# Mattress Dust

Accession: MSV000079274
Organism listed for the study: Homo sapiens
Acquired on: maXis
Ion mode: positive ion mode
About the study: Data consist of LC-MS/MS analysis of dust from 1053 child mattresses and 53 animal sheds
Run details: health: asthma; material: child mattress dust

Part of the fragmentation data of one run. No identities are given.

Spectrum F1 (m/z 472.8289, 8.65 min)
++++ [above 50% of base peak]:
471.233
++ [5-20%]:
133.085 142.938 144.078 177.113 221.138 289.155 311.294 331.171 333.186 377.211 391.280 419.226 437.230

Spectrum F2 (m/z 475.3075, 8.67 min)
++++ [above 50% of base peak]:
475.303
++ [5-20%]:
472.802 473.344
+ [below 5%]:
133.084 289.161 311.290 312.294 333.187 377.209 421.240 472.235 472.295 473.235 473.793

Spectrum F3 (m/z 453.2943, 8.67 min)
++++ [above 50% of base peak]:
453.290
++ [5-20%]:
133.085 450.277
+ [below 5%]:
144.076 177.112 189.043 233.064 333.185 370.296 371.301 377.205 437.238 450.780

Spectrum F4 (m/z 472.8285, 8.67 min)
++++ [above 50% of base peak]:
471.234
++ [5-20%]:
133.085 142.937 144.077 177.113 233.064 289.159 311.294 333.187 391.276 437.231

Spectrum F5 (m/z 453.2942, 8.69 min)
++++ [above 50% of base peak]:
453.292
++ [5-20%]:
133.085 450.285 450.784
+ [below 5%]:
144.077 177.111 189.044 369.292 370.299 371.304 421.247 437.231 451.275

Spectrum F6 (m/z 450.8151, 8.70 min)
++++ [above 50% of base peak]:
369.296
+++ [20-50%]:
370.299
++ [5-20%]:
133.084 371.296

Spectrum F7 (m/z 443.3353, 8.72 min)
++++ [above 50% of base peak]:
443.333
++ [5-20%]:
309.277 310.310
+ [below 5%]:
311.307 323.291

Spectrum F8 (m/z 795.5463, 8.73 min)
++++ [above 50% of base peak]:
795.543

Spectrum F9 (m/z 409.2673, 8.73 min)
++++ [above 50% of base peak]:
409.265
+++ [20-50%]:
233.068 406.755

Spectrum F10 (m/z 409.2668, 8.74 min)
++++ [above 50% of base peak]:
189.043 233.067 406.754 407.265 409.267

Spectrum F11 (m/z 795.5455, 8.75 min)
++++ [above 50% of base peak]:
795.543

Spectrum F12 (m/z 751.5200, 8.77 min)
++++ [above 50% of base peak]:
751.519
+ [below 5%]:
751.213

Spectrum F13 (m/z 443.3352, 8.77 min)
++++ [above 50% of base peak]:
443.334
++ [5-20%]:
309.276 310.305
+ [below 5%]:
323.293

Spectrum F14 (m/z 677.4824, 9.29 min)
++++ [above 50% of base peak]:
677.480
+ [below 5%]:
643.411

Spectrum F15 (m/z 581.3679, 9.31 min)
++++ [above 50% of base peak]:
581.363
++ [5-20%]:
177.111 199.133 309.279

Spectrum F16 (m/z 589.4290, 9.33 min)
++++ [above 50% of base peak]:
589.427
+ [below 5%]:
283.266

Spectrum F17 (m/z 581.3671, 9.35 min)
++++ [above 50% of base peak]:
581.363
++ [5-20%]:
133.086 177.110 197.231 199.133 285.268 309.276 371.226 567.444
+ [below 5%]:
455.214

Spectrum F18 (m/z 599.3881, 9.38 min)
++++ [above 50% of base peak]:
599.387
++ [5-20%]:
133.084 166.089 177.108 188.096 215.128 311.294

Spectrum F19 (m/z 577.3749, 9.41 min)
++++ [above 50% of base peak]:
577.372
++ [5-20%]:
133.087 144.075 201.108 377.215
+ [below 5%]:
333.194 575.410

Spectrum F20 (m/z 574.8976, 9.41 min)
++++ [above 50% of base peak]:
573.391
+++ [20-50%]:
111.043 133.087 177.111 188.105 221.137

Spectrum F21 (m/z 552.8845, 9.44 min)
++++ [above 50% of base peak]:
133.087 144.076 166.088 177.112 289.161 377.216
+++ [20-50%]:
188.099 232.132

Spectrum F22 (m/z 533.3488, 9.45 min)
++++ [above 50% of base peak]:
533.345
++ [5-20%]:
133.086 144.077
+ [below 5%]:
166.088 177.114 333.184 377.216 419.226 481.261 525.275 530.326 531.391

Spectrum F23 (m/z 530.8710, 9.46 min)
++++ [above 50% of base peak]:
133.087 177.110 377.208 419.228
+++ [20-50%]:
144.076 221.136 289.161 331.171 333.183 334.191 525.278

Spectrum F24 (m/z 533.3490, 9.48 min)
++++ [above 50% of base peak]:
533.347
++ [5-20%]:
133.084 166.090 177.108 188.099 221.132 394.322 531.394
+ [below 5%]:
333.184 375.198

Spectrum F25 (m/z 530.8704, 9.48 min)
++++ [above 50% of base peak]:
133.085 144.080 166.088 177.110 210.116 289.160 525.287 529.363

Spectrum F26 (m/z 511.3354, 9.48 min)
++++ [above 50% of base peak]:
511.333
++ [5-20%]:
133.085 144.076 333.185
+ [below 5%]:
117.091 166.090 177.113 221.134 377.219 471.340 508.322 508.821 509.332

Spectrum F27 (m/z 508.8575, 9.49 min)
++++ [above 50% of base peak]:
133.086 144.074 177.110 333.184 377.215
+++ [20-50%]:
166.089 188.102 331.165 419.220 421.237

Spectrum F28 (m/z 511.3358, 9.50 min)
++++ [above 50% of base peak]:
511.332
++ [5-20%]:
133.087 177.111
+ [below 5%]:
144.075 166.088 175.095 188.101 289.159 333.182 377.212 397.270 455.307 508.333 508.829

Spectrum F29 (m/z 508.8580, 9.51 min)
++++ [above 50% of base peak]:
133.086 144.077 177.111
+++ [20-50%]:
166.084 221.138 377.216 441.320

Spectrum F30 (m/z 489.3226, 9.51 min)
++++ [above 50% of base peak]:
489.320
++ [5-20%]:
166.087 177.112 487.359
+ [below 5%]:
144.074 377.202 481.255 486.321

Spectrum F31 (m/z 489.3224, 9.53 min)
++++ [above 50% of base peak]:
489.320
+ [below 5%]:
133.085 144.076 166.089 177.110 221.135 333.187 377.210 437.226 457.312 481.257 486.314 487.357

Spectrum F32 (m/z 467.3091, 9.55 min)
++++ [above 50% of base peak]:
467.306
+ [below 5%]:
133.085 177.110 333.185 377.216 464.305 465.310

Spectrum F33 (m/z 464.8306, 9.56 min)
++++ [above 50% of base peak]:
133.087 144.077 177.112 188.101 333.184 421.243 437.239

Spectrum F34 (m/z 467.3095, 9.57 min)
++++ [above 50% of base peak]:
467.307
++ [5-20%]:
464.805
+ [below 5%]:
333.186 437.241

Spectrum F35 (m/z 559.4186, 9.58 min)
++++ [above 50% of base peak]:
559.416

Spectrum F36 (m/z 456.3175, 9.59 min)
++++ [above 50% of base peak]:
339.325
++ [5-20%]:
340.328

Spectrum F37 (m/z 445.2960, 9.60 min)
++++ [above 50% of base peak]:
445.294
+++ [20-50%]:
311.291
++ [5-20%]:
437.222 442.278 443.287

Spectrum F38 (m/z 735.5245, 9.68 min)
++++ [above 50% of base peak]:
735.518

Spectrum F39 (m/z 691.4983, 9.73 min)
++++ [above 50% of base peak]:
691.496

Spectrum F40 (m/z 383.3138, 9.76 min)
++++ [above 50% of base peak]:
383.313
++ [5-20%]:
338.375 368.389
+ [below 5%]:
115.084

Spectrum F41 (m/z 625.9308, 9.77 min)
++++ [above 50% of base peak]:
133.084 144.074 177.109 283.262
+++ [20-50%]:
166.092 188.101 333.184 457.304

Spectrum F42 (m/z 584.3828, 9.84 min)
++++ [above 50% of base peak]:
584.379
+++ [20-50%]:
311.293
++ [5-20%]:
133.087 199.130 283.262 312.295 377.214
+ [below 5%]:
188.101

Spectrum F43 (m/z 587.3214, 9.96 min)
++++ [above 50% of base peak]:
587.320
++ [5-20%]:
467.368 507.367
+ [below 5%]:
142.937 311.298 468.379

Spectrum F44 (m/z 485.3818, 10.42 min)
++++ [above 50% of base peak]:
485.380
++ [5-20%]:
367.353

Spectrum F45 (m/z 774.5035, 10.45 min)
++++ [above 50% of base peak]:
774.499
++ [5-20%]:
133.086 144.077 166.089 177.110 188.101

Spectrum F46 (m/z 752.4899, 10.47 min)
++++ [above 50% of base peak]:
752.490
++ [5-20%]:
144.076 166.089 177.115 188.101

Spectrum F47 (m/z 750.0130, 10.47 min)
++++ [above 50% of base peak]:
133.085 144.075 177.112 210.118 222.139 232.130
+++ [20-50%]:
188.108 221.135 377.210 421.235

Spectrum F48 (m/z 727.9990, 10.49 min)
++++ [above 50% of base peak]:
133.083 144.074 166.091 177.111 377.210
+++ [20-50%]:
221.133 333.189

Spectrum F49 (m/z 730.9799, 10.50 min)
++++ [above 50% of base peak]:
730.977
++ [5-20%]:
133.085 144.077 166.089 177.110 188.104 421.240
+ [below 5%]:
377.212 481.255

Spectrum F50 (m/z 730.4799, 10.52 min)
++++ [above 50% of base peak]:
730.476
++ [5-20%]:
144.077 166.089 177.114 210.118 421.239
+ [below 5%]:
221.140

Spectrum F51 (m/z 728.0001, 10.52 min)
++++ [above 50% of base peak]:
133.084 144.075 166.088 177.113
+++ [20-50%]:
188.102

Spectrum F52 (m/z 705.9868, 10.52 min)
++++ [above 50% of base peak]:
133.085 144.075 166.086 177.112 188.101 421.244
+++ [20-50%]:
210.109 254.142 333.189

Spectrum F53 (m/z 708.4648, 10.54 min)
++++ [above 50% of base peak]:
708.463
++ [5-20%]:
133.085 166.087 177.112
+ [below 5%]:
144.077 188.099 221.134 377.212 457.306 513.373 657.355

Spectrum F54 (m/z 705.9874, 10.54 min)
++++ [above 50% of base peak]:
133.087 144.077 166.087 177.111
+++ [20-50%]:
188.101 421.235 701.397

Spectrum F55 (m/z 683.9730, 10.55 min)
++++ [above 50% of base peak]:
133.087 166.091 177.112 188.103
+++ [20-50%]:
102.065 232.128 289.159 333.189 377.214 421.237
++ [5-20%]:
144.078 199.097 221.137

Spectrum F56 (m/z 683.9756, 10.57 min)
++++ [above 50% of base peak]:
133.085 144.076 166.089 177.112 188.099 210.112 221.139
+++ [20-50%]:
222.142 232.124 243.119 377.214 421.242 481.263 515.344

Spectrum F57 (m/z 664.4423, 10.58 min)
++++ [above 50% of base peak]:
664.435
++ [5-20%]:
177.112
+ [below 5%]:
133.087 144.077 166.091 188.101 210.115 221.136 333.191 334.184 377.213 421.240 543.383 657.362

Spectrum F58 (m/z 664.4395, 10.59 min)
++++ [above 50% of base peak]:
664.435
+ [below 5%]:
133.086 144.076 166.089 177.111 188.104 210.112 221.139 333.190 347.168 377.221 422.263 463.266 657.354

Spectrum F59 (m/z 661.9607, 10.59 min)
++++ [above 50% of base peak]:
133.085 144.076 166.089 177.110 377.212
+++ [20-50%]:
155.098 188.100 210.113 221.133 333.188 421.242 455.325 507.265 657.370

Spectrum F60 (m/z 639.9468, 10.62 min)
++++ [above 50% of base peak]:
133.085 166.089 177.112 188.103 333.186 377.206
+++ [20-50%]:
144.074 210.115 221.137 375.195 421.239 499.362 525.275 559.378
